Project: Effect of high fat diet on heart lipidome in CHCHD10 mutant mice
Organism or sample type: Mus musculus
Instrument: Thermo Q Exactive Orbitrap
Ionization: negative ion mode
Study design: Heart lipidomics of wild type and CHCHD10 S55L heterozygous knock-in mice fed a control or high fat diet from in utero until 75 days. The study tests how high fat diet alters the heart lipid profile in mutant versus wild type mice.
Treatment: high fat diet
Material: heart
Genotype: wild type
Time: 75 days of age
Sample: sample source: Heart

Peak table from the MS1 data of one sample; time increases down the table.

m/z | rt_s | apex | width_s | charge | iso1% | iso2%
421.9864 | 115 | 2.3e5 | 5 | - | - | -
364.8701 | 115 | 2.1e5 | 5 | - | - | -
344.0327 | 115 | 1.8e5 | 9 | - | - | -
452.0003 | 115 | 1.7e5 | 7 | - | - | -
214.0487 | 115 | 1.5e5 | 7 | - | - | -
343.1250 | 115 | 1.5e5 | 6 | - | - | -
206.1035 | 115 | 1.5e5 | 7 | - | - | -
270.0623 | 115 | 1.3e5 | 5 | - | - | -
248.9607 | 115 | 1.3e5 | 9 | - | - | -
481.9892 | 115 | 1.2e5 | 5 | - | - | -
244.0465 | 115 | 1.1e5 | 9 | - | - | -
328.0589 | 115 | 1.1e5 | 5 | - | - | -
482.9739 | 115 | 1.0e5 | 3 | - | - | -
551.9335 | 115 | 9.9e4 | 5 | - | - | -
553.0481 | 115 | 9.4e4 | 6 | - | - | -
229.0233 | 116 | 7.0e5 | 10 | - | - | -
218.9946 | 116 | 3.8e5 | 6 | - | - | -
531.9934 | 116 | 3.1e5 | 7 | - | - | -
217.0355 | 116 | 2.9e5 | 7 | - | - | -
329.0870 | 116 | 2.8e5 | 9 | - | - | -
349.8892 | 116 | 2.7e5 | 3 | - | - | -
343.9439 | 116 | 2.4e5 | 7 | - | - | -
203.0207 | 116 | 2.4e5 | 5 | - | - | -
251.9895 | 116 | 2.2e5 | 7 | - | - | -
512.8599 | 116 | 2.1e5 | 7 | - | - | -
443.8798 | 116 | 2.0e5 | 6 | - | - | -
286.0606 | 116 | 1.9e5 | 10 | - | - | -
420.9731 | 116 | 1.9e5 | 5 | - | - | -
365.9729 | 116 | 1.8e5 | 5 | - | - | -
267.9635 | 116 | 1.7e5 | 8 | - | - | -
251.0322 | 116 | 1.6e5 | 5 | - | - | -
297.0111 | 116 | 1.6e5 | 5 | - | - | -
281.0219 | 116 | 1.5e5 | 7 | - | - | -
205.9921 | 116 | 1.1e5 | 8 | - | - | -
299.0972 | 116 | 9.5e4 | 8 | - | - | -
387.1150 | 116 | 9.1e4 | 5 | - | - | -
531.0655 | 116 | 9.0e4 | 6 | - | - | -
230.0073 | 116 | 8.0e4 | 10 | - | - | -
323.0889 | 118 | 6.8e5 | 8 | - | - | -
494.0370 | 118 | 5.9e5 | 7 | - | - | -
399.0999 | 118 | 5.8e5 | 10 | - | - | -
352.1221 | 118 | 5.7e5 | 5 | - | - | -
306.0769 | 118 | 5.7e5 | 16 | - | - | -
314.0878 | 118 | 5.5e5 | 7 | - | - | -
284.0416 | 118 | 5.5e5 | 8 | - | - | -
344.9368 | 118 | 5.4e5 | 6 | - | - | -
455.0299 | 118 | 5.1e5 | 7 | - | - | -
325.1256 | 118 | 4.7e5 | 5 | - | - | -
359.9181 | 118 | 4.1e5 | 7 | - | - | -
428.8982 | 118 | 4.0e5 | 5 | - | - | -
547.9668 | 118 | 3.8e5 | 5 | - | - | -
283.1138 | 118 | 3.7e5 | 7 | - | - | -
493.9686 | 118 | 3.6e5 | 5 | - | - | -
224.9591 | 118 | 3.3e5 | 6 | - | - | -
222.0985 | 118 | 3.1e5 | 8 | - | - | -
444.9821 | 118 | 3.0e5 | 7 | - | - | -
208.9856 | 118 | 2.9e5 | 12 | - | - | -
350.9916 | 118 | 2.9e5 | 7 | - | - | -
493.9308 | 118 | 2.8e5 | 5 | - | - | -
515.9594 | 118 | 2.6e5 | 5 | - | - | -
315.0250 | 118 | 2.6e5 | 6 | - | - | -
459.9820 | 118 | 2.6e5 | 7 | - | - | -
382.1009 | 118 | 2.5e5 | 14 | - | - | -
418.8696 | 118 | 2.5e5 | 5 | - | - | -
377.0860 | 118 | 2.4e5 | 6 | - | - | -
203.9948 | 118 | 2.4e5 | 8 | - | - | -
522.8888 | 118 | 2.4e5 | 8 | - | - | -
656.0239 | 118 | 2.4e5 | 7 | - | - | -
657.0066 | 118 | 2.4e5 | 7 | - | - | -
376.0203 | 118 | 2.3e5 | 8 | - | - | -
375.8917 | 118 | 2.3e5 | 7 | - | - | -
391.9828 | 118 | 2.3e5 | 9 | - | - | -
506.9147 | 118 | 2.2e5 | 5 | - | - | -
430.8958 | 118 | 2.2e5 | 5 | - | - | -
414.9603 | 118 | 2.1e5 | 6 | - | - | -
444.8727 | 118 | 2.1e5 | 3 | - | - | -
460.9563 | 118 | 2.0e5 | 7 | - | - | -
403.0471 | 118 | 2.0e5 | 7 | - | - | -
528.9429 | 118 | 1.9e5 | 6 | - | - | -
220.9918 | 118 | 1.8e5 | 6 | - | - | -
577.0155 | 118 | 1.8e5 | 6 | - | - | -
429.0080 | 118 | 1.8e5 | 7 | - | - | -
434.9530 | 118 | 1.8e5 | 5 | - | - | -
290.0345 | 118 | 1.8e5 | 8 | - | - | -
446.8701 | 118 | 1.7e5 | 5 | - | - | -
496.8867 | 118 | 1.6e5 | 5 | - | - | -
538.8639 | 118 | 1.6e5 | 6 | - | - | -
391.9944 | 118 | 1.5e5 | 6 | - | - | -
412.9245 | 118 | 1.5e5 | 6 | - | - | -
420.9053 | 118 | 1.4e5 | 5 | - | - | -
592.9887 | 118 | 1.3e5 | 8 | - | - | -
352.0533 | 118 | 1.3e5 | 7 | - | - | -
379.1014 | 118 | 1.1e5 | 9 | - | - | -
590.8770 | 118 | 1.1e5 | 6 | - | - | -
294.0173 | 118 | 1.1e5 | 7 | - | - | -
337.0533 | 118 | 1.0e5 | 9 | - | - | -
258.0752 | 119 | 7.1e5 | 7 | - | - | -
440.0292 | 119 | 6.2e5 | 6 | - | - | -
614.9175 | 119 | 6.2e5 | 6 | - | - | -
256.0502 | 119 | 6.1e5 | 9 | - | - | -
215.0330 | 119 | 5.9e5 | 7 | - | - | -
509.9044 | 119 | 5.9e5 | 6 | - | - | -
360.9110 | 119 | 5.7e5 | 6 | - | - | -
346.9727 | 119 | 5.6e5 | 7 | - | - | -
456.0030 | 119 | 5.3e5 | 7 | - | - | -
525.8792 | 119 | 5.1e5 | 5 | - | - | -
438.9272 | 119 | 5.0e5 | 7 | - | - | -
517.9369 | 119 | 5.0e5 | 6 | - | - | -
243.9664 | 119 | 4.9e5 | 8 | - | - | -
451.9458 | 119 | 4.8e5 | 7 | - | - | -
299.0879 | 119 | 4.5e5 | 8 | - | - | -
569.9083 | 119 | 4.5e5 | 7 | - | - | -
354.9657 | 119 | 4.4e5 | 7 | - | - | -
603.0008 | 119 | 4.4e5 | 6 | - | - | -
684.0048 | 119 | 4.3e5 | 5 | - | - | -
743.9430 | 119 | 4.2e5 | 5 | - | - | -
721.9612 | 119 | 4.0e5 | 5 | - | - | -
634.0421 | 119 | 4.0e5 | 7 | - | - | -
361.0205 | 119 | 3.9e5 | 7 | - | - | -
410.1276 | 119 | 3.9e5 | 7 | - | - | -
670.8792 | 119 | 3.9e5 | 5 | - | - | -
513.9623 | 119 | 3.9e5 | 5 | - | - | -
285.1130 | 119 | 3.8e5 | 7 | - | - | -
533.9114 | 119 | 3.8e5 | 6 | - | - | -
413.1432 | 119 | 3.7e5 | 6 | - | - | -
419.0216 | 119 | 3.6e5 | 7 | - | - | -
543.0164 | 119 | 3.6e5 | 6 | - | - | -
539.9661 | 119 | 3.5e5 | 6 | - | - | -
523.9913 | 119 | 3.5e5 | 7 | - | - | -
471.0039 | 119 | 3.5e5 | 7 | - | - | -
565.0458 | 119 | 3.5e5 | 7 | - | - | -
452.1383 | 119 | 3.5e5 | 7 | - | - | -
412.1589 | 119 | 3.4e5 | 7 | - | - | -
325.0323 | 119 | 3.4e5 | 7 | - | - | -
454.9016 | 119 | 3.3e5 | 7 | - | - | -
654.9055 | 119 | 3.3e5 | 5 | - | - | -
491.9807 | 119 | 3.2e5 | 7 | - | - | -
672.8766 | 119 | 3.2e5 | 5 | - | - | -
737.9347 | 119 | 3.2e5 | 5 | - | - | -
466.1240 | 119 | 3.2e5 | 7 | - | - | -
531.9520 | 119 | 3.1e5 | 6 | - | - | -
775.8905 | 119 | 3.0e5 | 5 | - | - | -
346.9338 | 119 | 3.0e5 | 5 | - | - | -
362.9083 | 119 | 3.0e5 | 5 | - | - | -
618.9762 | 119 | 2.9e5 | 6 | - | - | -
376.9944 | 119 | 2.9e5 | 8 | - | - | -
366.9654 | 119 | 2.9e5 | 7 | - | - | -
528.9622 | 119 | 2.6e5 | 6 | - | - | -
370.9401 | 119 | 2.5e5 | 8 | - | - | -
217.0299 | 119 | 2.4e5 | 6 | - | - | -
338.9917 | 119 | 2.4e5 | 5 | - | - | -
476.0061 | 119 | 2.3e5 | 5 | - | - | -
553.9343 | 119 | 2.3e5 | 7 | - | - | -
585.9241 | 119 | 2.2e5 | 8 | - | - | -
422.9534 | 119 | 2.2e5 | 6 | - | - | -
315.0717 | 119 | 2.1e5 | 8 | - | - | -
279.0271 | 119 | 2.0e5 | 5 | - | - | -
424.0561 | 119 | 2.0e5 | 6 | - | - | -
777.8881 | 119 | 2.0e5 | 5 | - | - | -
607.9530 | 119 | 2.0e5 | 5 | - | - | -
509.9432 | 119 | 2.0e5 | 6 | - | - | -
671.9969 | 119 | 2.0e5 | 6 | - | - | -
462.0589 | 119 | 2.0e5 | 5 | - | - | -
267.0062 | 119 | 1.9e5 | 7 | - | - | -
508.0169 | 119 | 1.9e5 | 6 | - | - | -
376.0087 | 119 | 1.9e5 | 8 | - | - | -
354.0271 | 119 | 1.9e5 | 8 | - | - | -
480.8696 | 119 | 1.9e5 | 5 | - | - | -
512.9695 | 119 | 1.8e5 | 6 | - | - | -
503.9774 | 119 | 1.8e5 | 6 | - | - | -
587.0272 | 119 | 1.8e5 | 5 | - | - | -
365.9911 | 119 | 1.8e5 | 7 | - | - | -
601.8993 | 119 | 1.7e5 | 7 | - | - | -
475.9570 | 119 | 1.7e5 | 6 | - | - | -
439.0549 | 119 | 1.6e5 | 5 | - | - | -
352.9887 | 119 | 1.6e5 | 5 | - | - | -
535.9088 | 119 | 1.5e5 | 3 | - | - | -
390.9633 | 119 | 1.5e5 | 3 | - | - | -
458.0015 | 119 | 1.4e5 | 6 | - | - | -
273.1459 | 119 | 1.4e5 | 10 | - | - | -
618.0677 | 119 | 1.4e5 | 5 | - | - | -
280.9949 | 119 | 1.4e5 | 8 | - | - | -
544.9363 | 119 | 1.4e5 | 5 | - | - | -
732.8782 | 119 | 1.3e5 | 7 | - | - | -
512.0087 | 119 | 1.3e5 | 9 | - | - | -
520.0605 | 119 | 1.3e5 | 6 | - | - | -
531.9339 | 119 | 1.3e5 | 6 | - | - | -
314.0973 | 119 | 1.1e5 | 12 | - | - | -
500.0254 | 119 | 9.4e4 | 7 | - | - | -
297.9852 | 119 | 7.8e4 | 5 | - | - | -
250.0204 | 119 | 7.0e4 | 9 | - | - | -
664.0206 | 119 | 6.6e4 | 6 | - | - | -
630.1218 | 120 | 6.3e5 | 6 | - | - | -
543.0627 | 120 | 6.1e5 | 5 | - | - | -
505.1070 | 120 | 5.9e5 | 6 | - | - | -
759.9174 | 120 | 5.7e5 | 5 | - | - | -
593.0154 | 120 | 5.5e5 | 6 | - | - | -
411.9931 | 120 | 5.3e5 | 5 | 1 | 26 | -
251.0181 | 120 | 5.0e5 | 7 | - | - | -
635.0245 | 120 | 4.4e5 | 8 | - | - | -
341.0063 | 120 | 4.4e5 | 7 | - | - | -
293.0496 | 120 | 4.3e5 | 6 | - | - | -
577.0412 | 120 | 4.1e5 | 6 | - | - | -
406.9380 | 120 | 4.0e5 | 7 | - | - | -
699.9795 | 120 | 3.9e5 | 6 | - | - | -
581.0186 | 120 | 3.7e5 | 5 | - | - | -
662.0234 | 120 | 3.7e5 | 5 | - | - | -
668.0782 | 120 | 3.6e5 | 5 | - | - | -
509.9702 | 120 | 3.5e5 | 6 | - | - | -
471.9876 | 120 | 3.5e5 | 6 | - | - | -
280.0110 | 120 | 3.2e5 | 6 | - | - | -
422.9121 | 120 | 3.1e5 | 7 | - | - | -
585.8818 | 120 | 3.0e5 | 7 | - | - | -
547.9264 | 120 | 2.9e5 | 6 | - | - | -
252.0551 | 120 | 2.8e5 | 8 | - | - | -
527.0885 | 120 | 2.8e5 | 5 | - | - | -
396.0188 | 120 | 2.7e5 | 5 | - | - | -
793.0921 | 120 | 2.7e5 | 3 | - | - | -
718.0296 | 120 | 2.6e5 | 5 | - | - | -
345.0976 | 120 | 2.6e5 | 5 | - | - | -
295.0009 | 120 | 2.6e5 | 10 | - | - | -
265.9953 | 120 | 2.5e5 | 8 | - | - | -
624.0678 | 120 | 2.4e5 | 5 | - | - | -
690.0603 | 120 | 2.4e5 | 5 | - | - | -
330.0704 | 120 | 2.4e5 | 7 | - | - | -
646.0486 | 120 | 2.4e5 | 6 | - | - | -
706.0340 | 120 | 2.3e5 | 5 | - | - | -
702.0561 | 120 | 2.3e5 | 3 | - | - | -
420.1255 | 120 | 2.2e5 | 7 | - | - | -
755.9857 | 120 | 2.2e5 | 5 | - | - | -
514.0056 | 120 | 2.1e5 | 6 | - | - | -
260.0722 | 120 | 2.1e5 | 7 | - | - | -
809.0192 | 120 | 2.0e5 | 3 | - | - | -
311.0139 | 120 | 2.0e5 | 5 | - | - | -
343.0036 | 120 | 2.0e5 | 7 | - | - | -
672.9813 | 120 | 1.9e5 | 6 | - | - | -
352.0824 | 120 | 1.9e5 | 5 | - | - | -
760.0407 | 120 | 1.8e5 | 7 | - | - | -
511.1613 | 120 | 1.7e5 | 5 | - | - | -
477.0579 | 120 | 1.7e5 | 6 | - | - | -
501.0481 | 120 | 1.6e5 | 6 | - | - | -
435.1249 | 120 | 1.6e5 | 6 | - | - | -
431.0916 | 120 | 1.3e5 | 8 | - | - | -
434.9965 | 120 | 1.3e5 | 8 | - | - | -
436.0985 | 121 | 4.8e5 | 7 | - | - | -
389.1320 | 121 | 4.5e5 | 7 | - | - | -
268.0707 | 121 | 3.7e5 | 8 | - | - | -
680.0743 | 121 | 3.1e5 | 6 | - | - | -
295.9850 | 121 | 2.7e5 | 7 | - | - | -
498.0324 | 121 | 2.5e5 | 8 | - | - | -
282.0847 | 121 | 2.5e5 | 9 | - | - | -
452.0831 | 121 | 2.4e5 | 5 | - | - | -
398.1433 | 121 | 2.1e5 | 6 | - | - | -
446.0844 | 121 | 2.0e5 | 7 | - | - | -
221.9843 | 121 | 1.9e5 | 7 | - | - | -
824.9930 | 121 | 1.6e5 | 7 | - | - | -
599.0702 | 121 | 1.6e5 | 8 | - | - | -
428.9655 | 121 | 1.6e5 | 5 | - | - | -
634.9839 | 121 | 1.3e5 | 6 | - | - | -
677.2553 | 121 | 1.1e5 | 6 | - | - | -
236.4783 | 121 | 1.1e5 | 6 | - | - | -
266.0897 | 122 | 5.3e5 | 8 | - | - | -
316.0346 | 122 | 4.1e5 | 6 | - | - | -
395.1323 | 122 | 3.4e5 | 5 | - | - | -
372.1052 | 122 | 3.1e5 | 6 | - | - | -
365.0507 | 122 | 2.6e5 | 8 | - | - | -
228.9936 | 122 | 2.2e5 | 6 | - | - | -
403.0067 | 122 | 2.2e5 | 7 | - | - | -
291.0063 | 122 | 1.6e5 | 5 | - | - | -
535.1551 | 122 | 1.5e5 | 7 | - | - | -
308.0991 | 122 | 1.4e5 | 6 | - | - | -
277.9744 | 122 | 1.3e5 | 5 | - | - | -
414.1271 | 122 | 1.1e5 | 6 | - | - | -
432.0883 | 122 | 1.1e5 | 6 | - | - | -
444.0332 | 122 | 9.8e4 | 9 | - | - | -
226.9966 | 123 | 6.3e5 | 9 | - | - | -
289.0681 | 123 | 4.6e5 | 8 | - | - | -
287.0021 | 123 | 4.4e5 | 6 | - | - | -
265.0196 | 123 | 2.7e5 | 7 | - | - | -
298.0240 | 123 | 2.6e5 | 7 | - | - | -
228.0640 | 123 | 1.9e5 | 16 | - | - | -
319.0785 | 123 | 1.4e5 | 5 | - | - | -
355.0761 | 123 | 1.4e5 | 3 | - | - | -
225.0618 | 123 | 1.3e5 | 12 | - | - | -
320.0624 | 123 | 1.2e5 | 5 | - | - | -
249.0617 | 123 | 1.1e5 | 6 | - | - | -
390.1161 | 123 | 6.7e4 | 7 | - | - | -
313.9970 | 123 | 6.5e4 | 5 | - | - | -
281.0516 | 125 | 5.6e5 | 5 | - | - | -
248.0402 | 125 | 3.0e5 | 6 | - | - | -
269.0880 | 125 | 2.6e5 | 13 | - | - | -
276.0409 | 125 | 1.8e5 | 7 | - | - | -
237.0618 | 125 | 9.4e4 | 3 | - | - | -
286.0912 | 125 | 6.6e4 | 6 | - | - | -
239.0775 | 125 | 6.2e4 | 7 | - | - | -
482.9733 | 125 | 6.1e4 | 12 | - | - | -
332.0967 | 126 | 3.9e5 | 6 | - | - | -
247.0633 | 126 | 3.1e5 | 6 | - | - | -
395.0613 | 126 | 2.7e5 | 6 | 1 | 12 | -
273.0498 | 126 | 2.1e5 | 8 | - | - | -
392.1200 | 126 | 2.1e5 | 6 | - | - | -
379.0877 | 126 | 1.7e5 | 6 | - | - | -
462.1738 | 126 | 1.5e5 | 6 | - | - | -
370.1371 | 126 | 8.7e4 | 7 | - | - | -
512.2691 | 126 | 8.7e4 | 13 | - | - | -
363.1110 | 126 | 8.4e4 | 7 | - | - | -
662.1585 | 126 | 7.3e4 | 11 | - | - | -
445.0174 | 126 | 6.4e4 | 14 | - | - | -
210.9830 | 126 | 5.4e4 | 9 | - | - | -
248.9248 | 126 | 5.3e4 | 8 | - | - | -
236.0212 | 127 | 4.9e5 | 7 | - | - | -
231.0319 | 127 | 4.8e5 | 7 | 1 | 11 | -
277.0738 | 127 | 4.1e5 | 8 | - | - | -
343.1183 | 127 | 3.9e5 | 8 | 1 | 13 | -
364.1073 | 127 | 3.1e5 | 7 | 1 | 12 | -
258.0500 | 127 | 2.6e5 | 7 | - | - | -
437.2145 | 127 | 1.8e5 | 6 | - | - | -
357.1063 | 127 | 1.5e5 | 12 | 1 | 21 | -
346.0908 | 127 | 1.4e5 | 5 | - | - | -
230.0355 | 127 | 1.3e5 | 6 | - | - | -
257.0759 | 127 | 1.3e5 | 8 | - | - | -
474.0435 | 127 | 1.2e5 | 6 | - | - | -
276.0776 | 127 | 1.2e5 | 7 | - | - | -
254.0804 | 127 | 9.3e4 | 9 | - | - | -
330.1174 | 127 | 9.2e4 | 5 | - | - | -
342.0885 | 127 | 8.9e4 | 6 | - | - | -
316.1212 | 127 | 8.6e4 | 7 | - | - | -
274.0337 | 127 | 8.3e4 | 7 | - | - | -
365.1004 | 127 | 7.9e4 | 6 | - | - | -
611.1462 | 127 | 7.9e4 | 27 | - | - | -
245.0482 | 127 | 7.8e4 | 6 | - | - | -
320.1159 | 127 | 5.9e4 | 7 | - | - | -
341.0801 | 127 | 5.5e4 | 6 | - | - | -
481.9892 | 127 | 5.5e4 | 8 | - | - | -
263.0411 | 128 | 5.3e5 | 12 | 1 | 12 | -
201.0382 | 128 | 2.0e5 | 8 | - | - | -
359.1253 | 128 | 1.6e5 | 11 | 1 | 21 | -
272.0904 | 128 | 9.2e4 | 11 | - | - | -
250.1300 | 128 | 5.2e4 | 7 | - | - | -
331.0846 | 129 | 1.4e5 | 7 | - | - | -
560.2764 | 129 | 8.6e4 | 6 | 1 | 32 | -
277.1230 | 130 | 5.1e5 | 8 | 1 | 14 | 4
498.2902 | 130 | 1.7e5 | 11 | 1 | 30 | -
402.1380 | 130 | 1.0e5 | 7 | - | - | -
444.1487 | 130 | 9.0e4 | 7 | - | - | -
279.0726 | 130 | 6.8e4 | 8 | - | - | -
391.1165 | 130 | 6.4e4 | 11 | - | - | -
269.0437 | 132 | 3.0e5 | 8 | 1 | 10 | 28
355.1105 | 132 | 1.9e5 | 8 | - | - | -
233.0669 | 132 | 1.2e5 | 9 | - | - | -
409.1656 | 132 | 1.1e5 | 8 | - | - | -
367.1548 | 132 | 8.5e4 | 9 | - | - | -
315.0971 | 132 | 7.2e4 | 9 | - | - | -
319.1336 | 132 | 6.4e4 | 7 | - | - | -
261.1347 | 132 | 6.2e4 | 7 | - | - | -
323.0987 | 133 | 3.8e5 | 9 | 1 | 14 | -
639.3004 | 134 | 6.4e4 | 7 | - | - | -
495.2817 | 134 | 5.4e4 | 6 | - | - | -
272.0781 | 135 | 1.1e5 | 7 | - | - | -
298.9434 | 135 | 8.4e4 | 7 | - | - | -
659.3961 | 139 | 7.6e4 | 8 | 1 | 40 | -
241.0734 | 141 | 5.6e4 | 10 | - | - | -
329.1150 | 142 | 1.5e5 | 10 | 1 | 23 | -
341.1152 | 147 | 7.3e4 | 12 | 1 | 16 | -
369.2289 | 147 | 6.5e4 | 13 | - | - | -
313.1203 | 154 | 1.3e5 | 27 | 1 | 20 | -
242.1768 | 156 | 1.9e5 | 11 | 1 | 14 | -
498.2908 | 157 | 2.2e5 | 19 | 1 | 29 | -
497.1685 | 157 | 1.0e5 | 21 | - | - | -
447.1354 | 159 | 1.5e5 | 10 | 1 | 23 | -
376.1774 | 162 | 9.9e4 | 10 | 1 | 23 | -
329.2342 | 163 | 1.8e5 | 10 | 1 | 18 | -
407.2813 | 173 | 5.3e4 | 11 | 1 | 35 | -
453.2871 | 174 | 6.4e4 | 10 | 1 | 30 | -
581.2425 | 193 | 1.2e5 | 11 | 1 | 40 | 9
499.2609 | 197 | 1.4e5 | 10 | 1 | 25 | -
464.2775 | 197 | 1.1e5 | 8 | 1 | 28 | -
437.2415 | 199 | 6.6e5 | 10 | 1 | 23 | 4
410.2225 | 199 | 2.3e5 | 7 | 1 | 24 | 33
785.4763 | 199 | 8.0e4 | 7 | 1 | 49 | 36
488.2390 | 200 | 5.9e4 | 11 | 1 | 27 | -
375.0532 | 207 | 1.6e5 | 10 | 1 | 15 | -
329.0477 | 208 | 4.4e5 | 10 | 1 | 12 | 7
392.0437 | 208 | 1.2e5 | 9 | 1 | 15 | -
365.0243 | 208 | 9.8e4 | 9 | 1 | 15 | 36
581.2422 | 213 | 3.4e5 | 10 | 1 | 38 | 9
431.1849 | 227 | 4.0e5 | 9 | 1 | 22 | 3
448.1754 | 227 | 2.0e5 | 9 | 1 | 21 | 4
421.1564 | 227 | 1.4e5 | 10 | 1 | 21 | 34
311.2236 | 228 | 6.3e4 | 40 | 1 | 22 | -
661.2780 | 233 | 1.4e5 | 11 | 1 | 28 | 7
561.2419 | 236 | 5.6e4 | 11 | 1 | 36 | -
382.1315 | 236 | 5.5e4 | 17 | 1 | 16 | -
350.1262 | 238 | 8.2e4 | 9 | 1 | 14 | -
537.2419 | 240 | 7.7e4 | 10 | 1 | 27 | -
390.2409 | 250 | 6.4e4 | 9 | 1 | 24 | -
643.2906 | 257 | 4.7e5 | 10 | 1 | 37 | 7
581.2421 | 257 | 7.0e4 | 11 | 1 | 38 | 12
590.2514 | 260 | 6.4e4 | 10 | 1 | 39 | -
609.2991 | 266 | 5.7e4 | 11 | - | - | -
